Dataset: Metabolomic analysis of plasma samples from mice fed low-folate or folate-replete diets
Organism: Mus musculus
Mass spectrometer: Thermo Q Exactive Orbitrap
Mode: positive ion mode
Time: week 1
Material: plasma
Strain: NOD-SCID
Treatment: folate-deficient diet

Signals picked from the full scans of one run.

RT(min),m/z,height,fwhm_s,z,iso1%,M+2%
3.11,91.971,1.0e5,11,-,-,-
3.11,98.060,1.0e5,10,-,-,-
3.11,158.117,9.8e4,12,-,-,-
3.11,492.235,8.6e4,13,-,-,-
3.11,429.372,8.1e4,12,-,-,-
3.11,271.166,7.7e4,24,-,-,-
3.11,225.123,7.4e4,10,-,-,-
3.13,95.060,9.3e5,147,-,-,-
3.13,86.060,6.9e5,16,-,-,-
3.13,188.128,4.9e5,26,-,-,-
3.13,229.097,3.3e5,17,-,-,-
3.13,84.508,2.8e5,7,-,-,-
3.13,405.199,1.5e5,78,-,-,-
3.13,220.108,1.5e5,20,-,-,-
3.13,267.134,1.3e5,20,-,-,-
3.13,229.119,1.1e5,54,-,-,-
3.13,199.108,1.1e5,22,-,-,-
3.13,92.045,1.0e5,16,-,-,-
3.13,87.623,1.0e5,31,-,-,-
3.13,171.102,9.6e4,8,-,-,-
3.13,229.235,9.6e4,22,-,-,-
3.13,345.247,7.2e4,8,-,-,-
3.13,168.102,7.1e4,24,-,-,-
3.15,835.074,5.8e5,42,-,-,-
3.15,201.102,5.6e5,18,-,-,-
3.15,188.071,5.0e5,17,-,-,-
3.15,835.743,4.2e5,54,-,-,-
3.15,205.097,2.5e5,14,-,-,-
3.15,233.113,2.3e5,29,-,-,-
3.15,87.063,1.4e5,10,-,-,-
3.15,149.096,1.3e5,20,-,-,-
3.15,840.733,1.2e5,8,-,-,-
3.15,97.040,1.2e5,30,-,-,-
3.15,122.060,1.1e5,11,-,-,-
3.15,135.055,1.1e5,17,-,-,-
3.15,176.118,8.9e4,12,-,-,-
3.15,203.110,7.1e4,6,-,-,-
3.17,829.419,3.1e5,18,-,-,-
3.17,140.034,1.9e5,16,-,-,-
3.17,836.410,1.7e5,29,-,-,-
